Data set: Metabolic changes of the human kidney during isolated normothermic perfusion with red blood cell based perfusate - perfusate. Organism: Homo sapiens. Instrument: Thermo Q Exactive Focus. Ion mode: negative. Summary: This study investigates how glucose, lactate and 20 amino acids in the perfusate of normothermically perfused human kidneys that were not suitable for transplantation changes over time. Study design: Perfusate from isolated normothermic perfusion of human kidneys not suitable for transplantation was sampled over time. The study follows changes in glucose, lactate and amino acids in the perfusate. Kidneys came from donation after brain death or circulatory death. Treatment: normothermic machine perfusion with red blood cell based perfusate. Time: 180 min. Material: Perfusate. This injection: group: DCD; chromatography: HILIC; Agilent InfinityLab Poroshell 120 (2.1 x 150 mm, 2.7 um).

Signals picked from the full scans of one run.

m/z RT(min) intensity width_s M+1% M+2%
356.171 1.50 1.0e6 2 18 -
136.040 1.50 7.2e5 3 - -
297.243 1.50 7.1e5 2 20 -
236.105 1.50 6.4e5 2 14 -
300.376 1.50 6.3e5 2 15 -
453.176 1.50 5.3e5 2 22 -
593.478 1.50 4.9e5 2 34 -
595.493 1.50 4.8e5 2 48 -
185.154 1.50 4.3e5 2 - -
221.154 1.50 4.0e5 2 - -
309.171 1.50 3.6e5 2 - -
467.374 1.50 3.1e5 2 36 -
299.258 1.50 2.9e5 2 - -
271.228 1.50 2.9e5 2 - -
157.123 1.51 9.4e6 2 9 -
129.055 1.51 8.4e6 3 6 -
416.156 1.51 6.9e5 2 17 -
151.051 1.51 3.7e5 7 - -
167.020 1.51 3.7e5 3 - -
171.102 1.51 3.6e5 3 - -
353.160 1.51 4.7e6 3 18 2
166.054 1.52 1.1e6 16 6 -
158.939 1.53 6.9e5 25 - -
346.099 1.55 4.9e6 16 12 6
84.009 1.55 4.8e5 15 - -
142.020 1.55 3.5e5 20 - -
133.050 1.55 3.2e5 17 - -
166.983 1.55 3.0e5 84 - -
120.038 1.55 5.7e5 25 - -
155.874 1.57 6.7e5 15 - -
141.017 1.64 7.8e6 20 - -
157.872 1.65 3.7e5 14 - -
89.024 1.66 4.7e5 32 - -
234.975 1.66 2.8e5 18 - -
146.966 1.72 2.2e6 24 - -
243.899 1.72 1.2e6 8 - -
245.894 1.72 4.6e5 7 - -
134.865 1.76 4.6e5 21 - -
216.880 1.77 5.6e5 7 - -
218.876 1.77 3.1e5 7 - -
189.861 1.79 5.9e5 7 - -
191.858 1.80 5.0e5 6 - -
134.894 1.83 1.1e7 8 - -
136.891 1.83 3.3e6 7 - -
135.894 1.83 1.2e6 8 - -
132.900 1.85 6.6e5 7 - -
117.004 1.87 4.2e5 83 5 -
115.007 1.88 1.2e6 19 - -
182.093 1.89 7.8e5 46 9 -
130.944 1.91 1.6e6 9 - -
94.980 1.91 1.1e6 9 - -
169.017 1.91 3.5e5 27 - -
108.996 1.91 3.4e5 6 - -
132.923 1.91 3.4e5 8 - -
115.921 1.92 2.2e6 9 12 3
172.958 1.92 5.7e5 6 - -
156.001 1.92 3.0e5 8 - -
155.001 1.95 6.4e6 9 2 -
165.019 1.95 1.4e6 33 8 -
121.031 1.98 4.4e5 9 - -
377.236 1.99 7.7e5 3 21 -
325.184 1.99 4.8e5 8 18 -
116.928 2.00 1.5e7 9 - -
281.248 2.00 1.3e7 4 19 -
279.233 2.00 2.9e6 3 19 -
117.928 2.00 1.8e6 9 7 -
379.251 2.00 1.4e6 3 21 -
114.934 2.00 7.1e5 9 - -
317.225 2.00 5.7e5 3 19 27
311.168 2.00 4.8e5 8 19 -
156.996 2.00 4.4e5 5 - -
303.232 2.00 4.3e5 4 24 -
283.264 2.00 2.4e7 3 19 2
224.062 2.00 5.8e5 4 24 -
118.927 2.00 4.4e5 9 - -
351.220 2.01 2.3e6 2 19 2
253.217 2.01 1.7e6 2 17 -
269.248 2.01 9.2e5 3 18 -
319.240 2.01 8.6e5 3 19 37
317.250 2.01 6.0e5 2 15 -
315.254 2.01 4.6e5 3 32 -
345.281 2.01 3.4e5 3 19 -
337.235 2.01 3.1e5 3 19 -
267.232 2.01 2.9e5 3 16 -
255.233 2.01 4.1e7 2 18 1
254.371 2.01 2.5e7 2 15 1
253.365 2.01 5.6e6 2 - -
87.009 2.01 3.6e6 9 - -
241.217 2.01 1.4e6 2 15 -
350.358 2.01 1.2e6 2 16 -
130.957 2.01 1.0e6 9 - -
115.040 2.01 1.0e6 10 5 -
291.209 2.01 8.5e5 2 16 28
314.392 2.01 6.6e5 2 21 55
132.954 2.01 3.5e5 9 - -
330.918 2.01 3.2e5 13 30 39
227.201 2.02 2.6e6 2 13 -
151.051 2.02 1.1e6 3 6 -
80.917 2.02 8.4e5 9 - -
252.358 2.02 7.3e5 2 - -
78.919 2.02 7.2e5 9 - -
278.995 2.02 3.2e5 3 - -
223.097 2.02 3.1e5 2 - -
322.055 2.03 3.6e6 10 8 37
199.170 2.03 6.5e5 3 12 -
143.107 2.03 4.3e6 6 8 -
92.928 2.03 1.4e6 133 - -
94.925 2.03 9.7e5 127 - -
119.947 2.03 5.3e5 16 - -
380.013 2.03 3.3e5 6 12 77
277.144 2.04 1.6e6 2 16 -
96.970 2.04 1.2e6 141 - -
98.967 2.04 4.0e5 142 - -
171.139 2.05 1.2e6 4 9 -
157.123 2.06 9.1e6 4 10 -
129.056 2.07 1.2e7 6 7 -
293.175 2.07 2.1e6 3 16 2
329.152 2.07 6.6e5 4 18 29
194.906 2.11 2.1e6 44 - -
195.905 2.13 3.0e5 30 - -
129.092 2.14 8.2e5 9 7 -
134.865 2.24 5.7e5 67 - -
135.031 2.29 2.1e6 11 4 -
115.076 2.31 7.3e5 23 6 -
353.160 2.64 4.9e6 22 19 3
389.137 2.64 1.3e6 21 - -
391.133 2.64 4.0e5 28 19 -
151.026 3.13 4.7e6 29 - -
135.031 3.22 3.8e6 28 4 -
171.008 3.23 9.1e5 28 - -
173.005 3.25 3.0e5 27 - -
70.946 3.46 2.1e6 55 - -
72.943 3.46 1.7e6 57 - -
125.946 3.46 6.7e5 44 - -
123.949 3.46 6.7e5 45 - -
198.954 3.47 3.8e5 63 - -
87.972 3.47 1.2e6 47 - -
108.920 3.51 3.7e5 44 - -
142.973 3.51 3.6e6 47 - -
140.976 3.51 3.5e6 45 - -
195.976 3.51 2.2e6 37 - -
193.979 3.51 1.7e6 36 - -
144.970 3.51 1.2e6 45 - -
197.973 3.51 1.1e6 37 - -
89.970 3.51 9.1e5 49 - -
106.923 3.51 3.5e5 44 - -
74.940 3.51 3.3e5 55 - -
330.918 3.54 3.8e5 59 - -
158.939 3.60 7.7e5 89 - -
208.934 3.65 4.8e5 73 - -
164.839 3.71 1.1e6 31 - -
220.971 3.71 5.9e5 87 - -
166.835 3.71 4.4e5 32 - -
163.840 3.71 3.2e5 39 - -
165.837 3.71 3.1e5 41 - -
162.842 3.72 9.0e5 37 - -
150.025 3.72 7.1e5 31 - -
148.028 3.74 2.0e6 31 4 -
160.043 3.74 4.7e5 18 - -
252.941 3.74 4.6e5 60 - -
174.964 3.77 4.6e5 29 12 -
159.939 3.79 5.4e5 32 - -
160.935 3.88 2.0e6 29 - -
238.912 3.89 4.8e5 24 - -
112.051 4.00 2.8e6 29 4 -
369.155 4.00 8.7e5 36 - -
195.905 4.07 3.1e5 61 - -
405.132 4.08 3.8e5 30 20 -
119.947 4.11 5.2e5 63 - -
146.046 4.11 3.3e5 51 6 -
132.900 4.16 9.1e5 55 - -
199.038 4.17 3.3e5 43 8 34
134.894 4.19 1.6e7 59 - -
136.891 4.19 4.6e6 59 - -
135.894 4.19 1.7e6 59 - -
137.892 4.19 4.0e5 54 5 -
135.971 4.21 3.9e5 383 - -
189.861 4.33 3.3e5 89 - -
146.028 4.61 6.2e5 39 - -
109.040 4.73 3.7e5 401 - -
115.007 4.83 1.0e6 427 - -
146.966 4.97 2.6e6 158 - -
243.899 5.26 8.0e5 71 - -
245.894 5.26 2.9e5 69 - -
216.880 5.28 3.4e5 70 - -
158.072 5.53 8.5e5 463 - -
201.038 5.60 8.4e5 43 - -
376.110 5.60 3.1e5 47 - -
89.024 5.60 5.0e7 58 4 -
187.042 5.61 1.0e7 44 7 1
186.045 5.63 2.4e6 44 - -
146.983 5.67 4.0e5 63 - -
147.092 5.72 1.1e6 340 - -
91.028 5.72 3.4e5 52 - -
171.027 5.78 7.0e5 67 - -
149.072 5.83 4.3e5 340 - -
163.087 6.41 5.1e5 321 - -
103.040 6.84 5.9e5 49 - -
73.029 7.31 8.0e5 419 5 -
277.073 7.33 4.1e5 55 - -
186.103 7.52 1.7e6 2 - -
186.103 7.56 1.7e6 2 - -
186.103 7.62 1.7e6 202 - -
278.981 7.63 1.0e6 80 - -
71.014 7.68 2.9e5 23 - -
225.061 7.75 8.0e5 37 8 -
366.108 7.79 3.9e5 45 - -
215.032 7.81 1.8e7 57 7 32
134.894 7.81 3.1e6 1 - -
136.891 7.81 8.7e5 1 - -
222.076 7.81 7.2e5 51 - -
135.895 7.81 3.1e5 1 - -
187.042 7.81 2.9e5 1 - -
242.051 7.83 7.2e6 63 7 -
264.072 7.84 3.8e5 37 - -
359.119 7.84 1.1e6 42 - -
240.080 7.85 7.1e5 54 - -
71.014 7.87 3.7e5 29 - -
179.056 7.93 1.3e7 60 - -
367.105 7.93 1.7e6 45 13 -
143.035 7.93 9.1e5 60 - -
239.077 7.94 8.1e6 57 - -
246.121 7.94 4.0e5 56 - -
249.095 7.94 3.1e5 67 - -
161.045 7.96 1.6e6 60 - -
101.024 7.96 9.6e5 62 - -
113.024 7.96 8.8e5 60 - -
180.059 7.98 9.0e5 57 - -
186.100 7.98 3.6e5 51 - -
84.009 7.99 3.6e5 74 - -
269.087 8.00 5.7e5 98 - -
167.021 8.06 5.8e6 13 6 1
182.032 8.06 3.0e5 15 6 -
158.939 8.09 4.8e5 66 - -
237.077 8.12 7.1e5 17 12 -
217.048 8.19 4.0e6 30 5 32
71.014 8.21 3.0e5 16 - -
146.046 8.27 1.4e6 10 - -
181.071 8.30 8.1e6 30 - -
369.120 8.30 1.4e6 22 12 2
241.093 8.30 7.4e5 28 - -
308.098 8.30 2.9e5 7 - -
368.124 8.30 3.4e5 21 - -
128.035 8.31 1.3e6 8 6 -
244.067 8.33 2.4e6 33 6 -
182.075 8.34 5.2e5 29 19 -
371.136 8.35 3.7e5 18 - -
171.066 8.39 1.1e6 7 - -
164.071 8.40 3.1e6 28 9 -
103.003 8.49 5.2e5 16 3 -
130.087 8.62 1.2e7 24 7 -
136.863 8.69 3.8e5 153 - -
123.021 8.75 4.6e5 31 - -
132.868 8.82 1.5e6 162 - -
134.865 8.82 1.5e6 146 - -
146.046 8.87 3.1e5 14 6 -
203.082 8.88 3.5e6 14 11 -
176.092 8.98 5.0e5 18 8 -
148.043 9.08 2.3e6 21 5 4
146.966 9.45 2.4e6 88 - -
180.066 9.49 6.8e6 15 - -
116.071 9.50 3.5e6 19 6 1
124.007 9.53 5.2e5 14 - -
114.056 9.66 2.2e6 15 6 -
127.001 9.78 7.2e5 58 4 -
172.958 9.81 4.2e5 101 - -
128.035 9.82 4.3e5 62 - -
231.023 9.84 3.5e5 35 - -
142.020 9.87 6.2e5 103 - -
156.990 9.88 4.8e5 112 - -
141.017 9.93 1.3e7 108 - -
234.975 10.09 3.5e5 64 - -
123.021 10.16 1.0e6 30 - -
247.990 10.38 3.4e5 98 - -
170.043 10.42 3.0e5 13 6 -
88.040 10.42 7.4e6 14 3 -
115.921 10.42 4.1e5 16 - -
159.077 10.45 6.7e5 19 - -
121.029 10.45 5.8e5 90 8 -
203.028 10.47 6.2e5 13 - -
165.019 10.50 3.5e6 44 9 -
118.051 10.50 3.9e6 16 4 -
193.035 10.50 6.7e5 20 - -
130.062 10.61 4.1e5 10 - -
187.108 10.74 2.8e5 15 - -
187.097 10.74 4.9e5 12 9 -
103.003 10.78 3.2e5 38 5 -
131.046 10.80 1.6e6 13 5 -
145.062 10.81 1.0e7 11 5 -
128.035 10.81 3.6e5 53 - -
104.035 10.81 3.8e6 14 3 -
127.051 10.81 4.9e5 10 5 -
139.016 10.84 2.9e5 11 - -
194.905 10.86 1.3e6 27 - -
194.915 10.86 4.3e5 6 - -
315.041 10.86 5.6e5 8 11 -
111.009 10.87 3.3e5 14 5 -
173.009 10.88 1.1e7 13 7 1
129.019 10.88 2.9e6 13 - -
112.937 10.89 4.3e5 5 - -
352.996 10.92 1.6e6 10 - -
354.993 10.92 8.0e5 9 24 67
94.990 10.94 8.1e5 24 - -
85.029 10.94 3.7e5 14 - -
348.000 10.95 1.8e7 11 - -
348.998 10.98 6.3e6 10 - -
173.496 10.99 3.9e5 10 - -
347.002 11.00 1.4e7 11 - -
350.995 11.00 6.5e5 10 - -
350.001 11.00 5.9e5 11 - -
351.997 11.00 3.9e5 11 - -
174.937 11.02 5.7e5 5 - -
146.046 11.02 2.8e6 18 - -
172.998 11.02 2.6e6 11 - -
173.995 11.02 1.1e6 10 - -
156.084 11.02 6.5e5 8 - -
455.071 11.02 4.0e5 5 12 -
133.014 11.02 2.9e5 10 - -
157.091 11.03 5.7e6 10 - -
112.985 11.07 4.8e5 280 - -
389.050 11.09 3.1e6 14 12 -
391.008 11.09 6.9e5 18 20 3
157.021 11.09 2.9e5 7 - -
156.022 11.10 2.1e6 7 15 -
315.049 11.10 9.1e5 7 - -
133.050 11.10 5.7e5 131 - -
313.052 11.12 7.6e6 8 19 -
96.960 11.12 2.6e6 14 - -
215.067 11.13 1.0e6 12 8 -
291.083 11.15 4.2e7 17 11 -
117.019 11.16 5.1e5 14 - -
426.997 11.16 3.7e5 10 12 -
172.900 11.18 1.2e6 10 2 -
357.103 11.20 2.5e6 35 - -
174.898 11.20 1.2e6 20 2 -
466.989 11.20 3.3e5 18 16 -
464.991 11.20 3.7e5 15 - -
172.900 11.21 1.3e6 5 - -
87.009 11.22 9.9e5 51 - -
164.011 11.23 2.0e7 14 11 -
333.022 11.23 8.3e5 13 - -
293.087 11.23 6.9e5 16 10 -
351.011 11.23 6.4e5 12 11 -
329.030 11.23 4.6e7 13 10 2
616.115 11.23 6.0e5 12 28 13
329.531 11.23 4.7e5 9 - -
166.007 11.23 4.6e5 13 - -
659.066 11.23 4.2e5 10 27 -
307.554 11.23 3.2e5 11 - -
145.050 11.25 5.1e5 11 9 -
128.951 11.25 4.5e5 21 - -
165.013 11.25 3.2e5 11 - -
358.106 11.27 3.3e5 34 - -
120.038 11.29 9.6e5 288 - -
288.072 11.39 2.1e7 12 12 -
270.062 11.39 4.6e5 12 - -
154.062 11.42 6.7e5 21 6 -
290.077 11.42 3.6e5 12 - -
503.161 11.42 3.0e5 11 23 6
346.099 11.42 1.1e7 83 14 7
286.078 11.42 4.4e6 60 7 -
563.182 11.42 6.1e5 12 - -
289.104 11.50 5.2e6 9 11 -
94.980 11.52 1.6e6 67 - -
177.040 11.53 3.3e5 23 - -
99.006 11.53 3.2e5 84 - -
175.061 11.56 8.1e5 13 8 -
166.054 11.57 2.5e6 83 - -
194.905 11.57 1.2e6 9 - -
366.044 11.57 5.9e5 9 10 7
174.947 11.57 4.7e5 6 - -
227.005 11.57 4.3e5 119 - -
387.080 11.57 3.0e5 7 13 -
194.946 11.57 2.9e5 6 - -
373.065 11.57 2.9e5 5 10 -
96.969 11.59 5.1e6 13 - -
196.895 11.59 7.4e5 4 - -
180.900 11.59 6.9e5 5 - -
78.959 11.59 4.2e5 7 - -
174.893 11.64 5.0e5 2 - -
175.017 11.65 8.7e5 2 - -
272.924 11.65 8.5e5 8 - -
235.973 11.65 2.9e5 7 - -
78.958 11.67 1.4e6 3 - -
291.895 11.67 7.1e5 20 - -
465.068 11.67 4.9e5 6 - -
256.947 11.67 3.6e5 23 - -
448.897 11.68 1.1e6 10 - -
88.988 11.68 2.3e6 10 - -
272.933 11.68 2.3e6 10 - -
533.067 11.68 6.6e5 7 - -
147.030 11.69 4.4e5 15 - -
174.893 11.70 1.8e6 5 - -
464.036 11.70 6.5e5 21 - -
292.892 11.70 3.8e5 22 - -
174.906 11.70 2.8e5 4 - -
80.974 11.70 1.8e6 7 - -
291.083 11.70 7.8e5 15 - -
192.023 11.71 5.3e5 17 - -
290.897 11.72 9.4e5 22 - -
